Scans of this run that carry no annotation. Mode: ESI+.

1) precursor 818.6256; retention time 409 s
124.999 3
184.073 83
502.333 3
506.356 5
526.347 3
527.336 4
627.546 3
677.550 6
760.586 18
810.598 100
815.984 4

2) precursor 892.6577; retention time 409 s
266.071 15
608.341 90
632.641 15
652.527 31
652.550 23
792.584 17
793.552 100
793.582 26
794.668 90
810.604 13
834.603 79
892.655 81

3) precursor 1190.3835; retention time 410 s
184.074 7
625.513 5
749.510 10
761.584 2
786.601 71
787.594 5
808.584 100
809.567 3
809.592 5
810.589 8
1190.381 47

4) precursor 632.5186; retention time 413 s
67.057 3
121.103 2
135.117 3
159.117 4
175.148 2
177.163 3
187.144 3
241.182 4
243.210 5
261.224 14
333.230 2
335.261 38
337.275 92
339.299 8
523.434 4
597.487 33
615.497 67
632.526 100

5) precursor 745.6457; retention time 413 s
184.073 14
603.534 7
604.538 100

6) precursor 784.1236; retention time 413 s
125.001 3
184.073 100
185.074 6
604.528 3
761.590 2

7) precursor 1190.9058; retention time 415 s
184.073 8
625.513 4
749.510 7
750.500 3
786.597 71
787.604 34
788.597 2
808.578 100
809.586 46
810.599 3

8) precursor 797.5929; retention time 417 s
184.074 100
185.077 10
625.516 7
656.560 6
749.508 10
786.601 64
787.603 3

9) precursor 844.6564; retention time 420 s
184.073 11
786.601 100
844.651 25

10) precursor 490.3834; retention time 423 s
83.088 7
100.114 51
235.132 3
391.298 14
490.390 100

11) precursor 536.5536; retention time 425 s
252.269 6
253.274 10
254.275 5
264.269 49
265.272 100
266.275 48
272.294 3
282.282 4
283.281 15
284.287 7
506.522 12
518.523 15
518.543 6

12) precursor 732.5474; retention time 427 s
184.073 100
591.537 97

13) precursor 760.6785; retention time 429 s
125.000 4
184.073 100
185.076 29
742.630 9
758.201 5

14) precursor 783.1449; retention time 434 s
124.998 7
184.073 100
185.077 8
361.274 6
599.563 9
600.508 6
611.548 8
641.545 14
641.571 11
642.540 22
642.577 10
722.554 8
723.542 27
725.494 14
762.589 7
780.091 5
781.554 14
781.615 43

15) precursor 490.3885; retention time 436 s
55.058 6
83.089 8
100.113 100
149.021 5
391.297 12

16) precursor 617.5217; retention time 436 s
95.091 1
163.154 1
235.248 1
243.208 1
261.225 5
261.255 2
263.243 1
289.258 1
335.253 4
339.294 5
339.325 1
525.486 1
543.471 2
544.165 1
558.155 1
599.503 15
617.514 100

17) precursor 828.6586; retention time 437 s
184.074 37
185.073 5
337.278 12
385.276 63
392.294 8
393.300 6
444.323 31
508.293 8
588.541 4
687.569 27
728.562 7
729.568 44
767.522 8
768.499 5
768.527 14
769.495 19
770.608 100
812.685 8

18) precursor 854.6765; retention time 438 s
184.074 10
219.176 4
794.632 3
796.619 100
798.554 2
854.672 22

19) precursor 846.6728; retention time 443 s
184.073 12
788.616 100

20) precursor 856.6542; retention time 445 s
184.074 11
796.638 1
797.505 1
797.624 1
798.636 12
853.906 1
856.643 100

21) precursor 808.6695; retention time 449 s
146.983 5
184.073 35
262.253 11
264.269 10
603.536 11
610.593 12
625.518 35
625.570 11
628.601 42
646.610 6
749.509 86
790.655 100
795.635 6

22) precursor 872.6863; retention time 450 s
184.074 14
814.634 100

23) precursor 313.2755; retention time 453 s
91.055 63
149.023 100
205.084 19
254.148 2
295.238 3
296.165 3
313.273 62

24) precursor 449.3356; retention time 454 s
59.063 37
84.083 4
162.948 8
222.025 7
350.342 18
410.308 14
419.313 100
419.804 8
449.332 29

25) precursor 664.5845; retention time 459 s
252.266 9
282.280 17
299.304 7
309.332 6
310.312 15
439.205 6
495.278 9
496.267 13
496.292 7
552.335 21
565.566 97
608.377 10
608.402 27
629.535 20
646.597 10
646.617 22
647.557 10
664.587 100

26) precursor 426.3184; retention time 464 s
81.071 1
83.089 1
86.097 1
100.113 4
118.918 1
118.928 1
121.101 1
123.083 1
136.930 1
162.947 16
180.963 1
222.021 7
264.269 10
294.198 1
402.294 1
404.325 4
417.314 18
426.322 100

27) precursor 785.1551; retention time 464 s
86.101 7
124.999 7
184.073 100
185.074 5
758.553 5
760.580 38
766.629 5
766.654 11
782.565 5

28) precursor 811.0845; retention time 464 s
184.073 31
605.609 7
626.588 18
627.531 5
627.587 72
669.581 5
750.574 19
751.582 100
808.585 7

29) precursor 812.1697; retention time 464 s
184.074 84
185.077 4
626.589 8
627.591 6
628.578 7
652.607 18
653.603 10
750.573 25
751.579 22
752.587 13
776.591 25
777.599 16
782.618 8
787.668 65
788.673 59
809.652 100
810.655 74
812.164 93

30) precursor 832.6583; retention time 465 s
184.073 6
389.308 1
444.317 1
612.602 3
630.620 3
649.513 3
652.622 2
670.635 3
691.600 6
773.515 2
774.632 35
803.121 3
830.009 1
832.655 100

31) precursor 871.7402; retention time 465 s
184.073 16
813.685 100
871.732 19

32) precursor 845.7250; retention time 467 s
184.073 18
787.588 4
787.668 100
845.717 21

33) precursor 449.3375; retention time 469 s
59.064 62
208.044 2
308.180 2
323.227 1
350.343 18
366.187 3
366.219 6
368.338 3
407.254 3
410.309 2
410.323 1
419.317 11
419.336 2
449.336 100

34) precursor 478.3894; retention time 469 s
70.070 4
88.077 16
88.114 100
337.276 4
391.281 10
409.327 3
418.326 3
418.339 11
418.837 3
426.315 4
427.822 3
428.370 3
448.347 3
461.152 3
461.294 6
478.385 95

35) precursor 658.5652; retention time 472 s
267.266 5
285.242 11
310.053 3
311.047 2
313.273 5
357.269 4
413.328 4
551.500 24
623.526 100
640.589 3
641.545 2
658.559 52

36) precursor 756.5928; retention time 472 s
184.072 3
263.241 1
322.350 1
335.333 2
337.273 27
339.289 1
365.302 1
420.321 18
460.285 2
494.362 1
615.572 10
738.577 2
756.585 100

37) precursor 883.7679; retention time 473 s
184.071 6
604.603 6
766.657 11
784.655 4
823.673 7
824.643 2
824.668 2
825.656 100
883.774 7

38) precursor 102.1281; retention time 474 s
57.073 1
58.068 15
60.048 42
60.084 16
61.069 1
72.083 3
74.098 9
102.129 100

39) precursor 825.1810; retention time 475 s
125.001 3
184.073 100
185.080 3
640.596 5
641.583 4
641.609 7
652.606 5
653.609 2
752.586 2
765.585 14
776.594 14
777.587 8
811.673 3
813.685 47
814.690 33
816.671 4
825.169 41

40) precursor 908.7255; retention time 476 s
184.074 8
850.667 100
908.720 19

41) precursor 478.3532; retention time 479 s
88.076 30
88.113 100
189.082 5
251.130 3
427.796 7
427.816 5
478.356 42

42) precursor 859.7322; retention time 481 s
184.074 20
760.578 2
801.684 100
859.733 27

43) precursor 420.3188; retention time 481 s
86.095 2
100.118 2
118.921 3
150.061 2
162.948 17
212.101 2
222.021 3
264.267 15
297.007 2
309.058 2
313.011 9
325.040 19
355.085 4
367.329 2
390.788 2
403.242 6
411.314 36
420.318 100

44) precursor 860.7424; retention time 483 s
184.072 15
761.578 2
801.566 4
801.684 7
802.688 100
823.665 2
830.653 2
860.733 36

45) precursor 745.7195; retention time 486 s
184.074 2
262.253 7
264.269 10
610.592 10
628.602 100
646.614 36
745.717 28

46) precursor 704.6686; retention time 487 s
59.063 10
100.111 2
184.073 16
185.075 3
264.266 1
335.217 1
369.348 2
370.350 1
370.372 1
409.335 1
433.315 1
489.396 1
605.593 3
628.617 3
646.608 1
686.511 1
686.569 1
704.668 100

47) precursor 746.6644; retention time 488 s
100.113 25
184.073 41
262.254 8
263.256 9
264.270 7
282.278 5
605.549 23
611.591 8
628.603 14
629.609 100
646.618 5
647.621 35
668.471 2
686.494 2
688.621 3
744.229 5

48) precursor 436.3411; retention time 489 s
57.073 4
71.086 4
88.125 3
113.136 9
149.022 99
167.035 21
180.080 2
271.978 18
279.158 8
279.165 6
348.076 5
353.161 5
353.200 9
391.287 72
419.334 14
436.335 100

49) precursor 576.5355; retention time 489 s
57.071 1
59.061 3
133.086 3
186.159 2
264.271 2
300.255 1
559.280 1
559.379 2
559.482 9
576.539 100

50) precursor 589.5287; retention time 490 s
59.063 21
74.099 1
369.346 7
369.362 15
369.951 4
370.360 31
589.531 100

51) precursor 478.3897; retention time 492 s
88.077 22
88.113 100
162.950 2
391.284 5
418.322 3
418.823 10
427.327 11
427.829 43
478.385 98

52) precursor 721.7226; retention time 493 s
59.068 3
88.113 6
100.111 10
184.072 14
262.258 3
369.348 24
370.356 23
578.692 4
580.537 87
586.602 4
604.605 46
604.630 6
606.543 3
616.596 22
622.616 100
634.612 12
686.565 6
704.562 11

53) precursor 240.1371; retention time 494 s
84.082 6
85.041 23
127.088 67
149.022 19
164.083 7
167.075 3
180.982 7
181.098 5
181.132 4
195.123 4
197.093 6
198.087 4
198.102 5
198.130 3
198.158 5
223.123 3
223.140 5
240.137 100

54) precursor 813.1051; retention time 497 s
252.269 2
264.270 35
282.281 4
614.623 15
616.643 3
632.634 49
633.639 2
650.647 6
794.688 100
795.695 5

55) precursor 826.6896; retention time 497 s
184.073 43
632.637 2
654.617 11
767.593 3
778.608 21
809.641 2
815.699 100
816.695 2
824.024 2

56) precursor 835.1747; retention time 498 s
361.273 1
392.387 1
474.368 1
519.356 1
614.624 2
615.628 1
632.637 2
633.630 2
776.584 1
794.566 1
805.133 1
805.631 5
832.511 1
835.172 100

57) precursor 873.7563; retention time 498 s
184.073 15
814.582 3
815.699 100
873.752 24

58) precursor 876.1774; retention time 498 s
184.073 41
654.610 12
655.616 9
778.613 13
779.609 5
815.693 7
816.606 14
816.633 7
816.677 5
816.707 4
817.701 22
818.699 3
835.160 3
837.679 47
838.694 18
846.116 5
846.163 47
876.168 100

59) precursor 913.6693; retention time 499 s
264.270 2
265.267 1
556.343 1
615.630 1
616.629 1
633.637 3
634.642 6
652.641 1
794.575 2
794.694 1
795.696 5
796.693 18
813.696 3
814.703 10
826.668 1
854.611 2
910.778 1
913.668 100

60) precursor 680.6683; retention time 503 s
59.063 15
264.269 2
381.301 14
383.316 13
409.333 2
435.346 1
437.364 1
463.380 7
491.409 9
493.426 2
519.442 6
547.471 2
603.535 3
604.601 4
607.391 2
662.645 2
663.454 7
680.665 100

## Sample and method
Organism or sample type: Homo sapiens
This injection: material: plasma; clinical group: scleroderma, low risk of PAH; method: reversed-phase LC-MS, positive mode, QTOF; treatment: peak exercise
Dataset: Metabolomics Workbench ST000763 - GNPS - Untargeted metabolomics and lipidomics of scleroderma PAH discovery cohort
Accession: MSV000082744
